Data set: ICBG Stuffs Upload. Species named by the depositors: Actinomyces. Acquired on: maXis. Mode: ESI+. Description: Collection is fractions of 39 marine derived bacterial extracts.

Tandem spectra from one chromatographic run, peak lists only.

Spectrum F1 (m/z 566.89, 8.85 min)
m/z | rel_int
60.26 | 11.7
95.79 | 11.7
102.04 | 11.5
102.85 | 12.8
108.57 | 9.0
123.12 | 11.7
131.21 | 8.5
157.98 | 9.3
158.96 | 100.0
160.97 | 11.2
226.95 | 64.7
227.95 | 8.5
228.97 | 15.6
230.92 | 12.6
280.19 | 10.4
291.19 | 9.3
298.91 | 10.4
328.83 | 11.5
331.20 | 10.1
369.05 | 8.7
408.96 | 10.9
425.64 | 15.0
477.36 | 9.6
524.34 | 11.5
547.39 | 17.5
563.37 | 15.8
563.43 | 12.6
563.97 | 12.8

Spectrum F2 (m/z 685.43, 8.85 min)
m/z | rel_int
120.99 | 14.6
123.05 | 14.0
133.09 | 14.6
162.94 | 13.4
209.08 | 12.8
224.97 | 17.3
226.95 | 14.3
265.14 | 17.6
275.07 | 13.1
275.17 | 14.6
295.28 | 14.3
298.91 | 12.5
366.88 | 14.3
375.31 | 15.2
437.93 | 13.4
474.87 | 12.8
513.39 | 12.5
551.44 | 14.9
621.48 | 14.9
623.60 | 15.8
635.71 | 12.8
640.43 | 13.1
650.39 | 15.5
652.42 | 15.5
683.35 | 14.6
683.56 | 22.0
683.62 | 36.9
685.44 | 100.0

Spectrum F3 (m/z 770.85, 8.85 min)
m/z | rel_int
47.50 | 7.2
61.31 | 8.0
89.64 | 8.8
90.98 | 9.1
158.96 | 28.0
159.96 | 9.1
218.09 | 9.9
218.69 | 8.0
226.95 | 100.0
227.03 | 8.5
231.95 | 7.2
249.11 | 8.9
270.98 | 8.1
332.27 | 8.5
362.93 | 9.7
402.24 | 7.4
415.19 | 7.4
546.54 | 8.8
557.50 | 10.3
581.69 | 8.1
701.43 | 8.6
720.52 | 7.2
726.30 | 8.0
730.50 | 7.7
745.18 | 8.0
745.83 | 8.6
767.62 | 9.1
768.64 | 8.3

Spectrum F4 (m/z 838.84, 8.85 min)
m/z | rel_int
67.95 | 7.4
79.47 | 7.8
105.02 | 8.0
112.69 | 7.8
133.86 | 8.5
141.40 | 9.8
151.51 | 10.3
158.96 | 31.4
193.06 | 9.0
226.95 | 100.0
227.96 | 9.4
228.95 | 13.1
229.96 | 7.8
279.12 | 9.4
294.95 | 9.8
362.92 | 22.9
363.93 | 9.6
364.94 | 12.4
389.22 | 8.3
430.91 | 18.8
466.29 | 9.6
497.11 | 8.0
567.55 | 8.3
586.47 | 8.0
638.48 | 8.0
665.74 | 7.6
771.63 | 7.8
838.58 | 8.2

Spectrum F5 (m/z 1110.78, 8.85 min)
m/z | rel_int
45.85 | 27.2
66.55 | 30.4
105.03 | 22.3
130.76 | 25.0
158.96 | 44.0
158.99 | 26.6
181.95 | 21.7
216.92 | 22.3
226.95 | 100.0
227.01 | 24.5
227.95 | 21.2
228.94 | 21.7
243.94 | 36.4
362.92 | 66.8
430.92 | 44.6
489.41 | 27.7
535.47 | 24.5
563.33 | 22.3
566.90 | 30.4
634.87 | 35.9
646.40 | 24.5
835.24 | 25.5
836.25 | 23.4
837.20 | 21.7
933.37 | 24.5
1000.73 | 28.3
1088.10 | 27.2
1110.69 | 21.7

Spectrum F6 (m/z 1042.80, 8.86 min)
m/z | rel_int
158.97 | 36.1
166.39 | 11.1
199.00 | 12.2
226.95 | 100.0
261.09 | 10.3
276.15 | 13.0
294.93 | 25.5
351.14 | 10.6
358.16 | 13.8
362.92 | 19.6
364.93 | 15.1
430.92 | 29.4
434.89 | 18.6
441.32 | 10.3
444.83 | 11.9
478.90 | 11.1
498.90 | 22.5
505.41 | 10.3
532.96 | 11.9
551.40 | 11.9
566.89 | 13.0
569.86 | 11.4
634.88 | 18.8
727.57 | 11.7
739.74 | 10.6
770.86 | 10.6
961.81 | 10.3
977.65 | 10.6

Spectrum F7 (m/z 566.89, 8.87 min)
m/z | rel_int
58.27 | 15.5
79.41 | 13.5
96.45 | 13.5
158.06 | 14.2
158.96 | 99.3
161.02 | 17.5
162.94 | 16.5
176.07 | 24.4
226.74 | 13.9
226.95 | 100.0
227.96 | 18.8
228.96 | 15.5
242.17 | 26.7
264.93 | 17.2
281.12 | 18.5
296.76 | 22.8
296.93 | 15.2
298.08 | 14.2
301.21 | 16.2
304.86 | 14.5
342.22 | 13.9
345.87 | 15.2
362.94 | 17.5
393.22 | 14.2
430.84 | 15.5
483.40 | 14.9
525.14 | 16.5
564.39 | 18.8

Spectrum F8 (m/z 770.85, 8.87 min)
m/z | rel_int
100.88 | 11.1
119.84 | 11.9
134.66 | 10.9
158.96 | 68.8
206.58 | 11.4
226.95 | 100.0
357.24 | 11.9
362.92 | 34.1
365.99 | 10.9
367.90 | 11.1
369.14 | 9.9
388.28 | 10.2
420.89 | 9.9
435.21 | 13.6
449.24 | 10.2
498.89 | 10.2
514.07 | 10.9
587.49 | 11.6
640.57 | 12.6
646.09 | 10.9
650.56 | 9.9
741.42 | 11.9
745.76 | 13.6
751.82 | 10.2
767.51 | 20.3
767.61 | 11.9
767.68 | 17.7
770.52 | 11.1

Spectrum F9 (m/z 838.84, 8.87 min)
m/z | rel_int
122.16 | 10.7
144.17 | 8.0
147.04 | 8.0
158.96 | 39.6
177.16 | 6.3
194.71 | 7.7
226.95 | 100.0
227.98 | 6.8
231.02 | 7.2
267.77 | 6.7
275.41 | 6.7
294.94 | 8.2
301.21 | 7.2
362.92 | 34.6
363.93 | 7.7
416.87 | 7.3
430.91 | 25.3
498.91 | 7.7
502.66 | 6.7
538.82 | 7.2
565.38 | 7.3
585.54 | 7.3
636.42 | 7.7
638.39 | 7.8
670.00 | 6.8
671.56 | 6.7
836.55 | 6.8
838.57 | 6.7

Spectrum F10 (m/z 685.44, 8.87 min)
m/z | rel_int
109.07 | 13.1
121.10 | 12.9
179.14 | 12.9
226.95 | 19.8
293.17 | 12.6
335.01 | 14.5
349.19 | 13.1
401.18 | 12.6
431.27 | 12.6
465.21 | 20.4
481.14 | 11.8
625.43 | 12.1
630.41 | 12.3
634.89 | 12.6
650.43 | 12.9
655.90 | 13.4
662.79 | 12.9
663.44 | 17.4
664.44 | 14.5
674.78 | 13.7
683.40 | 15.6
683.58 | 17.2
683.59 | 14.7
683.79 | 14.2
685.43 | 100.0
685.52 | 30.8
685.56 | 17.2
685.60 | 12.9

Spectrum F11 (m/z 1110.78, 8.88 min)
m/z | rel_int
158.24 | 17.2
158.96 | 44.0
171.24 | 14.4
179.07 | 18.6
218.93 | 16.5
226.73 | 15.1
226.95 | 100.0
240.03 | 16.1
306.14 | 14.8
362.92 | 28.2
373.13 | 17.5
425.26 | 15.1
430.91 | 19.9
431.93 | 14.8
442.29 | 14.8
446.37 | 17.5
448.06 | 14.8
498.90 | 27.5
542.53 | 17.5
558.43 | 17.2
566.88 | 26.8
632.40 | 16.5
637.54 | 15.5
702.85 | 18.9
800.80 | 14.8
868.34 | 15.5
1002.80 | 15.1
1109.15 | 15.8

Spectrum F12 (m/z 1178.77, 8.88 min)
m/z | rel_int
59.36 | 32.2
124.54 | 34.3
132.99 | 31.5
216.03 | 36.3
218.92 | 30.1
226.95 | 64.4
294.93 | 34.3
337.07 | 30.1
354.89 | 32.9
362.93 | 100.0
366.94 | 28.1
430.91 | 29.4
439.19 | 37.0
465.20 | 29.4
498.89 | 45.9
524.82 | 44.5
608.92 | 37.0
631.14 | 29.4
634.91 | 31.5
680.31 | 30.8
746.87 | 31.5
751.04 | 37.7
812.13 | 28.8
845.80 | 30.8
869.39 | 38.4
896.89 | 31.5
1005.24 | 28.1
1176.41 | 32.9

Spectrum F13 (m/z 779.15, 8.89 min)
m/z | rel_int
94.04 | 36.1
120.53 | 31.3
158.96 | 33.3
216.91 | 34.7
226.94 | 100.0
232.95 | 43.5
266.22 | 49.0
274.16 | 35.4
305.18 | 37.4
312.97 | 38.8
334.87 | 33.3
353.12 | 34.7
385.41 | 34.0
402.85 | 32.6
415.20 | 31.3
420.84 | 35.4
498.30 | 33.3
525.87 | 33.3
579.36 | 31.3
642.42 | 33.3
707.58 | 33.3
733.17 | 32.0
734.81 | 33.3
776.62 | 51.7
777.55 | 40.8
779.01 | 32.6
779.51 | 41.5
779.54 | 54.4

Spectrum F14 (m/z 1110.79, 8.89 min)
m/z | rel_int
98.99 | 14.0
141.60 | 10.8
148.90 | 11.9
158.96 | 14.3
177.63 | 15.6
226.95 | 100.0
227.96 | 11.9
230.92 | 11.4
282.11 | 13.0
296.94 | 10.8
329.16 | 14.6
362.91 | 24.1
362.97 | 13.2
372.10 | 11.1
406.61 | 10.6
430.91 | 18.5
431.91 | 11.4
432.94 | 10.3
466.96 | 10.8
593.84 | 13.2
605.82 | 10.8
635.48 | 11.1
639.58 | 13.8
655.26 | 11.6
702.88 | 10.3
780.46 | 11.9
873.16 | 12.2
1108.29 | 11.6

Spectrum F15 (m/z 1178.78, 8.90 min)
m/z | rel_int
125.78 | 23.4
158.97 | 19.0
177.05 | 15.7
226.95 | 100.0
227.96 | 26.2
264.26 | 15.7
312.99 | 17.3
349.93 | 25.0
362.82 | 20.2
362.93 | 50.0
363.92 | 29.0
363.95 | 23.0
377.22 | 17.7
430.91 | 44.8
498.90 | 36.7
509.46 | 17.3
536.80 | 24.6
566.89 | 34.3
575.32 | 17.7
700.48 | 17.3
731.39 | 16.5
739.28 | 16.9
776.69 | 16.9
791.43 | 20.2
801.71 | 18.5
900.23 | 18.5
1041.33 | 16.1
1174.86 | 16.1

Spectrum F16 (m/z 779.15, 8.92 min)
m/z | rel_int
158.96 | 51.6
161.65 | 45.2
163.94 | 31.0
195.11 | 34.9
205.12 | 38.9
212.08 | 35.7
226.95 | 100.0
318.11 | 35.7
319.23 | 37.3
373.17 | 31.0
437.19 | 31.0
439.13 | 43.7
504.85 | 33.3
531.35 | 34.9
580.44 | 32.5
599.11 | 31.7
628.14 | 35.7
630.97 | 30.2
641.01 | 33.3
646.34 | 31.0
730.82 | 35.7
765.25 | 33.3
775.48 | 32.5
778.86 | 39.7
779.01 | 56.3
779.16 | 44.4
779.38 | 34.1
779.53 | 35.7

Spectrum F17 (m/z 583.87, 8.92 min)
m/z | rel_int
48.30 | 49.5
56.65 | 38.1
94.22 | 37.2
99.24 | 42.9
124.06 | 46.7
158.96 | 100.0
174.92 | 34.3
174.94 | 41.0
179.08 | 48.6
226.96 | 55.3
240.93 | 54.3
259.14 | 41.9
291.14 | 38.1
301.17 | 48.6
373.31 | 43.8
445.26 | 33.3
460.94 | 36.2
485.35 | 35.2
490.64 | 34.3
511.45 | 33.3
519.84 | 35.2
554.37 | 36.2
567.43 | 42.9
569.47 | 34.3
574.69 | 35.2
575.36 | 41.9
580.37 | 43.8
581.32 | 41.9

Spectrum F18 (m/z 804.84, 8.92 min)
m/z | rel_int
78.43 | 22.7
133.00 | 23.3
158.96 | 55.7
226.95 | 100.0
230.04 | 25.0
235.14 | 21.0
273.13 | 25.0
339.88 | 29.5
346.33 | 23.3
362.92 | 26.7
363.16 | 22.7
366.89 | 22.2
441.29 | 21.0
469.39 | 22.7
486.26 | 25.0
512.86 | 22.7
548.39 | 21.0
562.41 | 22.7
566.89 | 21.0
610.99 | 30.7
632.68 | 22.7
637.42 | 21.6
728.73 | 21.6
746.80 | 26.1
759.03 | 23.9
801.65 | 23.9
804.49 | 33.0
804.62 | 26.7

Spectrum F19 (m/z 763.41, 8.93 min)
m/z | rel_int
57.62 | 56.0
200.96 | 49.0
226.05 | 50.0
226.81 | 58.0
226.95 | 100.0
230.93 | 47.0
239.10 | 52.0
240.92 | 45.0
251.12 | 45.0
281.05 | 49.0
294.13 | 47.0
393.19 | 48.0
417.22 | 46.0
464.87 | 43.0
510.79 | 43.0
516.79 | 49.0
521.24 | 50.0
529.42 | 53.0
534.84 | 45.0
536.28 | 47.0
594.39 | 49.0
614.83 | 58.0
678.36 | 51.0
691.61 | 45.0
741.37 | 43.0
763.18 | 85.0
763.29 | 43.0
763.40 | 78.0

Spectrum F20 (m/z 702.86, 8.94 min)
m/z | rel_int
79.30 | 8.3
116.76 | 9.1
158.96 | 30.0
158.99 | 11.5
165.49 | 9.9
215.27 | 8.7
226.95 | 100.0
227.98 | 13.8
237.15 | 8.7
290.20 | 8.5
294.93 | 8.9
305.10 | 12.8
313.55 | 9.7
357.18 | 11.1
362.92 | 10.3
369.20 | 8.9
386.14 | 8.5
427.17 | 9.1
427.33 | 10.5
430.90 | 12.8
439.75 | 9.5
530.88 | 8.7
672.46 | 10.5
693.49 | 8.7
699.63 | 11.9
700.11 | 8.7
700.65 | 13.4
700.77 | 9.3

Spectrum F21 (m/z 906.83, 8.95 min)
m/z | rel_int
90.98 | 10.0
107.82 | 8.3
156.64 | 9.1
158.96 | 17.5
159.97 | 9.8
171.71 | 11.9
226.95 | 100.0
230.92 | 8.1
268.96 | 8.3
294.94 | 11.7
331.30 | 8.3
353.83 | 7.9
353.92 | 9.1
359.17 | 12.1
362.93 | 50.6
430.91 | 22.8
434.87 | 8.9
444.99 | 7.9
487.80 | 8.1
527.33 | 8.9
543.52 | 8.3
562.86 | 9.8
566.88 | 8.1
632.88 | 8.7
643.77 | 23.4
703.45 | 8.1
873.59 | 8.3
904.31 | 9.4

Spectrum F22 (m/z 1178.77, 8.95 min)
m/z | rel_int
133.30 | 42.5
158.96 | 76.3
173.01 | 35.3
183.92 | 43.2
204.99 | 36.7
226.95 | 100.0
238.99 | 33.1
246.53 | 32.4
294.96 | 31.7
362.93 | 48.2
374.28 | 28.8
387.26 | 28.1
412.86 | 34.5
413.27 | 31.7
430.92 | 51.8
437.17 | 29.5
453.16 | 30.9
455.33 | 31.7
498.91 | 74.1
532.88 | 28.1
566.89 | 30.2
634.85 | 41.7
636.87 | 28.8
699.58 | 30.2
770.85 | 45.3
840.26 | 28.8
919.89 | 36.7
957.57 | 36.7

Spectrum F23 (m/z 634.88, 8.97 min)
m/z | rel_int
64.20 | 18.7
69.94 | 12.3
87.31 | 14.0
90.98 | 18.1
91.76 | 12.3
149.02 | 12.9
157.00 | 12.6
158.97 | 100.0
175.37 | 13.5
176.97 | 12.3
193.16 | 14.9
226.95 | 97.1
228.95 | 33.0
255.17 | 12.6
283.26 | 12.3
283.28 | 13.2
298.93 | 12.0
311.17 | 12.9
329.24 | 12.0
368.82 | 12.6
437.17 | 12.6
477.76 | 12.9
503.31 | 12.9
561.03 | 15.5
605.41 | 19.3
609.72 | 15.5
610.09 | 14.9
635.07 | 13.7

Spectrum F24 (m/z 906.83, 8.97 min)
m/z | rel_int
46.13 | 10.1
63.87 | 10.4
135.25 | 10.8
137.11 | 15.0
158.96 | 42.2
226.95 | 98.1
226.98 | 12.9
227.95 | 10.8
246.96 | 10.6
270.96 | 10.8
282.12 | 11.5
294.94 | 31.3
306.85 | 10.8
334.70 | 10.4
362.92 | 100.0
363.95 | 13.6
383.89 | 10.8
404.93 | 11.1
430.91 | 28.8
434.23 | 10.4
498.90 | 10.1
583.35 | 12.4
661.41 | 10.6
709.50 | 11.5
720.67 | 10.6
862.58 | 12.2
902.61 | 10.4
903.67 | 13.1

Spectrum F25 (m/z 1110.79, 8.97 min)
m/z | rel_int
135.00 | 19.6
157.25 | 22.6
158.96 | 36.1
165.92 | 22.2
226.95 | 100.0
227.95 | 27.0
294.95 | 17.8
306.15 | 20.9
329.24 | 18.3
357.16 | 20.4
361.19 | 18.7
362.93 | 36.1
388.02 | 20.4
397.96 | 23.5
419.21 | 17.8
430.92 | 74.8
435.54 | 19.1
440.61 | 18.3
464.30 | 24.4
475.24 | 18.7
531.25 | 18.7
542.99 | 21.7
566.89 | 64.4
619.52 | 19.6
756.86 | 19.6
823.67 | 23.0
1004.67 | 19.6
1049.73 | 19.6

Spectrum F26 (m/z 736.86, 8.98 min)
m/z | rel_int
158.97 | 23.8
163.51 | 19.2
222.21 | 13.1
226.95 | 100.0
227.95 | 12.2
236.62 | 12.8
260.93 | 11.9
290.16 | 12.5
294.93 | 15.1
329.24 | 13.1
362.92 | 11.9
430.92 | 17.4
434.89 | 17.2
465.23 | 12.2
467.23 | 12.5
469.36 | 12.5
502.87 | 14.5
529.45 | 13.4
538.85 | 12.2
603.48 | 13.4
625.40 | 16.0
626.82 | 14.8
670.47 | 12.2
692.46 | 15.4
719.97 | 12.8
734.02 | 12.5
734.66 | 15.1
736.99 | 12.8

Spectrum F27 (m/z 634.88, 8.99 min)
m/z | rel_int
50.30 | 10.2
67.91 | 8.1
89.55 | 9.1
90.98 | 8.2
142.05 | 10.2
158.96 | 65.1
159.96 | 9.7
167.91 | 8.6
188.65 | 8.1
218.91 | 8.1
226.95 | 100.0
227.96 | 11.6
248.00 | 8.9
253.06 | 8.6
283.25 | 7.2
294.94 | 15.0
342.24 | 10.0
375.28 | 8.1
501.49 | 7.3
527.34 | 8.1
567.49 | 7.3
576.35 | 7.3
611.04 | 8.1
613.08 | 8.6
632.58 | 7.7
634.85 | 7.3
634.91 | 8.9
635.17 | 7.3

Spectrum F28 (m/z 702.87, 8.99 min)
m/z | rel_int
50.36 | 11.1
95.83 | 8.8
158.96 | 61.8
173.01 | 10.0
219.14 | 9.4
226.95 | 100.0
228.96 | 11.5
237.07 | 9.8
238.17 | 12.7
255.16 | 10.4
277.15 | 8.8
294.94 | 20.3
311.92 | 9.2
362.92 | 16.1
431.34 | 10.9
437.18 | 9.6
477.34 | 9.0
543.44 | 11.5
592.30 | 9.0
613.54 | 9.4
665.50 | 11.1
667.89 | 9.2
671.98 | 12.3
672.44 | 9.8
699.62 | 9.0
700.43 | 10.9
700.60 | 9.2
702.47 | 12.3

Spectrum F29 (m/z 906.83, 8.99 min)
m/z | rel_int
59.24 | 7.5
100.47 | 8.0
115.64 | 7.0
145.73 | 8.0
154.34 | 7.8
158.97 | 17.3
191.07 | 9.0
221.43 | 7.3
224.83 | 8.3
226.95 | 100.0
231.06 | 7.8
270.98 | 8.5
271.61 | 8.0
294.94 | 7.5
297.27 | 7.3
324.83 | 8.1
362.93 | 34.1
365.27 | 7.6
430.91 | 25.0
431.10 | 7.1
449.93 | 9.5
474.33 | 8.0
498.91 | 7.1
566.94 | 7.3
595.26 | 7.5
634.85 | 8.3
864.81 | 8.5
884.83 | 9.7

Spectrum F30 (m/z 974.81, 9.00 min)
m/z | rel_int
60.26 | 7.9
60.83 | 8.1
102.00 | 10.2
106.65 | 9.4
158.96 | 23.6
208.26 | 9.4
226.95 | 100.0
228.95 | 7.7
294.93 | 7.7
307.16 | 8.3
325.60 | 8.3
362.93 | 23.0
363.97 | 8.4
364.03 | 9.2
406.89 | 8.6
430.91 | 37.7
432.91 | 8.4
445.37 | 8.3
498.90 | 15.7
502.91 | 9.8
508.64 | 10.6
566.86 | 7.9
566.90 | 10.4
633.54 | 7.7
645.48 | 9.0
757.60 | 7.9
972.67 | 8.1
974.42 | 8.4

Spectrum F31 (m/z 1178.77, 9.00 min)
m/z | rel_int
59.47 | 12.6
153.00 | 14.0
158.97 | 26.0
177.79 | 12.0
183.77 | 12.0
226.95 | 100.0
227.95 | 16.0
229.87 | 14.3
242.92 | 14.0
270.97 | 12.0
297.00 | 12.0
298.92 | 15.1
300.16 | 12.0
362.93 | 24.3
430.91 | 39.7
498.90 | 16.0
498.97 | 11.7
566.88 | 42.0
583.55 | 12.0
588.25 | 12.0
634.87 | 33.7
644.98 | 12.6
648.82 | 11.7
702.86 | 15.4
702.87 | 20.6
763.77 | 15.1
804.91 | 14.0
905.96 | 16.6

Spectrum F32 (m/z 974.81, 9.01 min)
m/z | rel_int
111.07 | 7.6
158.97 | 23.7
174.94 | 6.3
181.29 | 6.6
182.12 | 6.5
226.95 | 100.0
227.96 | 11.2
290.15 | 6.5
293.02 | 8.2
294.94 | 11.7
295.93 | 6.2
296.92 | 6.1
298.92 | 11.1
362.93 | 16.0
364.93 | 6.5
407.19 | 7.0
414.23 | 7.0
430.91 | 22.8
431.90 | 6.3
446.90 | 6.6
466.85 | 6.7
498.90 | 22.1
569.46 | 7.4
686.48 | 6.6
825.25 | 6.5
927.44 | 6.9
931.09 | 6.1
970.73 | 6.6

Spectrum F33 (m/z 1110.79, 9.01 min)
m/z | rel_int
55.22 | 13.0
68.38 | 9.4
135.00 | 11.1
159.97 | 10.1
203.02 | 10.6
226.95 | 100.0
227.68 | 10.4
242.92 | 11.1
256.44 | 11.6
281.05 | 14.7
294.94 | 16.2
362.93 | 14.2
362.96 | 12.6
371.09 | 10.1
397.26 | 11.1
430.91 | 29.0
465.22 | 15.0
477.23 | 9.7
498.89 | 19.3
499.88 | 11.1
566.90 | 15.2
567.02 | 12.1
629.08 | 9.7
634.87 | 12.6
716.28 | 10.6
901.41 | 11.1
1042.79 | 9.7
1095.63 | 10.9

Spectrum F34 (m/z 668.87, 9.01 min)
m/z | rel_int
158.96 | 32.6
158.99 | 26.5
159.01 | 30.4
205.81 | 29.3
226.95 | 100.0
227.95 | 35.9
230.93 | 22.7
254.91 | 27.6
271.64 | 28.2
295.14 | 24.3
311.29 | 52.5
317.23 | 37.0
329.23 | 27.6
363.26 | 24.3
375.33 | 24.9
386.28 | 26.0
391.29 | 26.0
432.90 | 26.5
465.26 | 23.2
527.59 | 22.7
613.64 | 36.5
624.54 | 24.3
626.61 | 24.3
634.41 | 26.5
641.04 | 24.3
648.77 | 27.1
651.41 | 36.5
666.46 | 23.2

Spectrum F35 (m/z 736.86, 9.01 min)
m/z | rel_int
106.46 | 19.4
106.95 | 22.0
135.00 | 18.9
158.96 | 53.8
173.22 | 26.4
180.99 | 19.8
203.31 | 22.5
223.21 | 24.2
226.95 | 100.0
227.95 | 30.8
286.40 | 19.4
329.25 | 36.1
362.92 | 33.0
397.26 | 19.8
399.19 | 17.6
425.16 | 17.6
430.91 | 18.1
465.23 | 18.5
493.38 | 18.9
525.40 | 21.6
584.23 | 20.7
670.96 | 23.8
671.40 | 19.4
674.59 | 17.6
682.41 | 19.8
712.15 | 19.4
734.53 | 18.5
736.99 | 18.5

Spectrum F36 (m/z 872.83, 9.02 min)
m/z | rel_int
158.96 | 35.8
207.05 | 24.8
224.08 | 22.0
226.91 | 19.7
226.95 | 100.0
229.96 | 21.6
243.94 | 20.6
255.17 | 20.2
270.99 | 19.7
293.16 | 22.0
294.93 | 21.6
301.21 | 20.2
302.22 | 22.0
329.24 | 51.4
380.33 | 20.2
429.36 | 19.7
430.91 | 20.6
465.22 | 19.3
530.42 | 22.0
537.44 | 20.2
542.91 | 23.9
592.83 | 22.0
610.16 | 19.7
637.14 | 23.4
702.83 | 19.7
795.69 | 21.1
844.05 | 22.5
872.58 | 50.0

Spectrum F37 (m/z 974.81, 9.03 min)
m/z | rel_int
79.27 | 6.3
109.22 | 7.4
121.18 | 7.4
158.96 | 22.6
226.95 | 100.0
233.01 | 6.5
239.13 | 8.5
329.24 | 9.5
362.92 | 20.7
397.23 | 10.7
400.92 | 7.7
420.87 | 7.9
430.91 | 14.1
437.19 | 6.5
465.22 | 11.2
467.36 | 7.9
488.89 | 8.7
498.91 | 7.4
557.57 | 6.5
566.89 | 8.1
597.43 | 6.8
601.21 | 6.6
606.81 | 6.3
674.78 | 7.0
688.42 | 6.8
699.37 | 7.0
952.68 | 7.7
970.73 | 6.5

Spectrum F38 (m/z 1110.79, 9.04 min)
m/z | rel_int
72.19 | 20.4
120.77 | 22.7
147.79 | 21.5
226.95 | 100.0
294.94 | 42.3
302.22 | 19.6
329.24 | 58.8
362.92 | 24.2
397.22 | 26.9
397.23 | 18.8
398.23 | 21.2
430.92 | 56.9
430.97 | 23.5
447.26 | 20.0
465.22 | 21.9
466.22 | 47.7
466.26 | 21.9
474.86 | 18.1
498.91 | 17.7
533.22 | 18.5
544.69 | 18.5
566.89 | 22.7
635.49 | 23.5
635.87 | 17.3
724.52 | 18.5
908.40 | 19.2
1067.01 | 18.5
1111.13 | 18.8

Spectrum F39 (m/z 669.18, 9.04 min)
m/z | rel_int
130.97 | 18.2
158.96 | 44.9
182.05 | 20.4
206.12 | 28.9
226.95 | 49.8
283.27 | 25.3
311.30 | 24.9
312.31 | 21.3
322.19 | 20.0
329.25 | 100.0
330.25 | 22.7
331.23 | 18.2
364.40 | 18.2
367.17 | 21.3
389.17 | 22.2
397.23 | 28.4
417.24 | 19.6
503.82 | 26.7
571.02 | 21.3
597.60 | 20.4
601.36 | 19.6
625.56 | 21.3
643.45 | 24.4
648.13 | 25.3
666.47 | 25.8
667.40 | 24.9
667.44 | 51.6
669.43 | 36.9

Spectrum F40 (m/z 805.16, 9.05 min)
m/z | rel_int
123.05 | 23.7
162.94 | 24.2
175.94 | 23.7
194.10 | 32.8
226.95 | 68.8
265.90 | 22.6
292.13 | 24.2
329.25 | 100.0
330.19 | 29.6
330.23 | 22.0
333.13 | 25.8
382.32 | 29.6
383.23 | 28.5
397.28 | 25.3
432.71 | 23.1
447.24 | 22.0
465.22 | 70.9
466.22 | 38.2
503.43 | 28.0
513.45 | 23.7
566.89 | 23.7
741.65 | 23.7
782.83 | 29.6
785.67 | 28.0
801.50 | 24.7
803.57 | 30.1
804.85 | 39.3
805.51 | 22.6

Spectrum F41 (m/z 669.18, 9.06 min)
m/z | rel_int
45.76 | 30.5
98.78 | 24.2
158.96 | 22.0
159.97 | 28.7
177.09 | 22.9
226.96 | 31.4
236.15 | 24.2
264.12 | 24.7
265.26 | 22.4
301.21 | 23.3
329.24 | 100.0
329.38 | 24.7
330.24 | 20.2
361.27 | 20.6
363.51 | 26.5
387.17 | 23.3
397.24 | 22.4
416.18 | 21.1
433.73 | 21.1
465.21 | 26.5
609.48 | 19.7
624.77 | 23.8
644.43 | 20.2
648.44 | 23.3
648.77 | 23.3
659.07 | 20.6
667.58 | 25.1
669.47 | 48.9

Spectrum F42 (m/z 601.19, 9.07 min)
m/z | rel_int
48.02 | 15.2
152.09 | 18.3
158.96 | 15.9
219.14 | 13.8
225.11 | 18.6
226.94 | 15.9
276.11 | 13.1
315.81 | 16.9
329.24 | 100.0
330.24 | 28.6
361.25 | 13.1
367.92 | 14.1
404.25 | 22.4
405.48 | 15.9
425.89 | 14.5
531.46 | 14.5
532.89 | 13.1
539.40 | 15.5
541.42 | 20.0
575.67 | 15.2
578.37 | 17.6
598.88 | 20.0
599.39 | 13.8
599.48 | 27.6
599.50 | 20.7
599.56 | 16.6
601.35 | 14.5
601.54 | 21.7

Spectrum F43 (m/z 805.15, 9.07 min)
m/z | rel_int
67.97 | 19.8
153.05 | 20.8
158.96 | 39.6
159.97 | 23.8
174.57 | 23.8
195.04 | 25.7
226.95 | 100.0
294.21 | 23.3
321.86 | 22.3
329.24 | 68.8
329.31 | 32.2
330.25 | 32.7
331.26 | 28.7
352.04 | 19.8
381.96 | 20.8
397.23 | 32.2
410.94 | 20.8
465.21 | 46.5
466.22 | 30.2
504.34 | 22.3
533.36 | 24.3
548.90 | 25.7
685.24 | 19.8
695.64 | 22.8
735.62 | 21.3
774.76 | 20.3
784.18 | 22.8
801.54 | 23.3

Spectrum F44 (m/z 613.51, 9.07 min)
m/z | rel_int
121.90 | 22.5
135.00 | 30.3
151.04 | 23.0
192.80 | 37.6
213.11 | 25.9
226.95 | 28.7
239.09 | 21.9
241.10 | 32.0
263.13 | 24.7
271.02 | 23.6
274.84 | 23.6
305.17 | 30.3
329.24 | 100.0
330.24 | 26.4
345.23 | 22.5
365.58 | 25.9
465.22 | 22.5
543.35 | 24.7
557.46 | 21.9
584.70 | 28.1
590.38 | 30.9
593.48 | 23.0
599.51 | 27.5
610.91 | 24.7
611.43 | 32.6
611.52 | 27.0
613.46 | 24.7
613.53 | 34.3

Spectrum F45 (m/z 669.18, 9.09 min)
m/z | rel_int
132.98 | 29.3
133.60 | 36.0
135.01 | 29.3
157.11 | 37.3
158.96 | 79.3
184.91 | 36.0
205.12 | 38.7
226.95 | 84.7
295.15 | 31.3
308.21 | 30.0
311.30 | 30.0
329.24 | 100.0
361.25 | 28.0
368.66 | 30.0
397.23 | 30.0
539.89 | 34.7
572.57 | 29.3
584.61 | 33.3
599.38 | 28.7
611.53 | 28.0
626.95 | 30.0
635.43 | 30.0
643.44 | 36.0
666.42 | 28.0
667.44 | 32.0
667.53 | 28.7
669.40 | 33.3
669.45 | 50.0

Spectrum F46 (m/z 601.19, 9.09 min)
m/z | rel_int
124.13 | 25.4
146.99 | 24.4
147.04 | 20.3
158.69 | 24.4
158.96 | 58.4
226.95 | 30.5
243.95 | 26.4
246.92 | 25.9
260.23 | 28.4
271.92 | 21.3
277.18 | 27.4
285.79 | 23.4
329.24 | 100.0
330.24 | 52.3
338.85 | 24.4
362.93 | 22.8
389.26 | 23.4
393.11 | 24.4
453.27 | 23.9
502.88 | 23.4
514.37 | 23.9
531.49 | 28.9
544.25 | 21.3
545.44 | 28.9
557.45 | 23.9
599.54 | 20.8
601.37 | 23.9
601.42 | 20.8

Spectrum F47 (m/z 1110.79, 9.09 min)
m/z | rel_int
58.33 | 9.1
83.86 | 10.1
90.98 | 8.5
135.05 | 10.4
158.96 | 34.0
226.95 | 100.0
261.77 | 10.8
262.91 | 11.6
294.94 | 13.0
330.24 | 16.8
349.20 | 8.7
362.93 | 44.7
425.26 | 9.1
430.91 | 28.6
437.20 | 9.7
443.27 | 8.7
465.21 | 16.4
498.18 | 8.7
498.90 | 20.3
506.89 | 8.9
566.88 | 9.1
620.93 | 9.1
634.91 | 11.6
661.47 | 8.9
664.78 | 9.1
691.41 | 8.9
919.69 | 9.7
1059.81 | 8.9

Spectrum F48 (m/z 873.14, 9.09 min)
m/z | rel_int
76.24 | 15.3
88.80 | 20.1
97.76 | 20.4
126.02 | 15.6
135.01 | 15.0
153.77 | 16.0
158.84 | 17.0
158.96 | 42.5
213.89 | 22.4
226.95 | 100.0
227.96 | 19.0
329.24 | 41.8
330.25 | 27.2
362.92 | 40.1
397.22 | 20.8
420.82 | 16.0
430.91 | 20.4
439.17 | 16.0
465.21 | 33.7
487.42 | 15.6
601.17 | 15.6
602.19 | 16.3
678.77 | 16.7
685.56 | 19.0
728.74 | 15.3
755.55 | 16.3
760.82 | 20.8
845.03 | 16.3

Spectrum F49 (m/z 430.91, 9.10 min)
m/z | rel_int
79.55 | 9.7
90.98 | 37.8
90.99 | 16.8
103.68 | 3.8
105.93 | 15.6
111.80 | 24.0
123.09 | 11.8
131.49 | 16.8
158.96 | 100.0
160.96 | 13.4
161.02 | 17.7
177.14 | 4.6
226.94 | 33.6
226.98 | 16.8
243.10 | 14.7
250.88 | 16.8
295.13 | 13.4
359.24 | 9.7
375.21 | 16.8
375.32 | 14.7
388.86 | 7.6
429.26 | 13.9

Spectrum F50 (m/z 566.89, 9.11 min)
m/z | rel_int
48.77 | 11.6
54.13 | 7.8
56.45 | 8.5
77.10 | 9.4
90.99 | 9.0
117.09 | 8.3
126.78 | 9.9
139.97 | 9.0
153.10 | 9.2
158.68 | 10.8
158.96 | 62.6
159.97 | 14.1
160.22 | 9.0
162.94 | 7.6
183.53 | 8.7
207.09 | 8.1
223.61 | 10.8
226.95 | 100.0
227.95 | 7.6
228.95 | 11.6
230.93 | 7.6
296.15 | 10.7
298.90 | 12.1
354.86 | 9.2
362.91 | 7.8
365.13 | 7.6
547.68 | 10.8
564.38 | 9.0

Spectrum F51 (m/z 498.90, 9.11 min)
m/z | rel_int
90.98 | 36.6
93.19 | 29.9
100.00 | 28.4
104.97 | 32.8
121.11 | 35.1
127.04 | 41.8
144.93 | 27.6
151.55 | 42.5
158.92 | 43.3
158.96 | 100.0
159.97 | 38.8
162.94 | 42.5
181.09 | 31.3
226.95 | 78.4
227.96 | 30.6
229.42 | 25.4
230.93 | 47.8
231.06 | 29.1
255.17 | 26.9
258.37 | 26.1
298.93 | 27.6
313.19 | 31.3
319.20 | 31.3
360.14 | 26.1
431.27 | 25.4
466.34 | 27.6
496.34 | 29.9
497.35 | 45.5
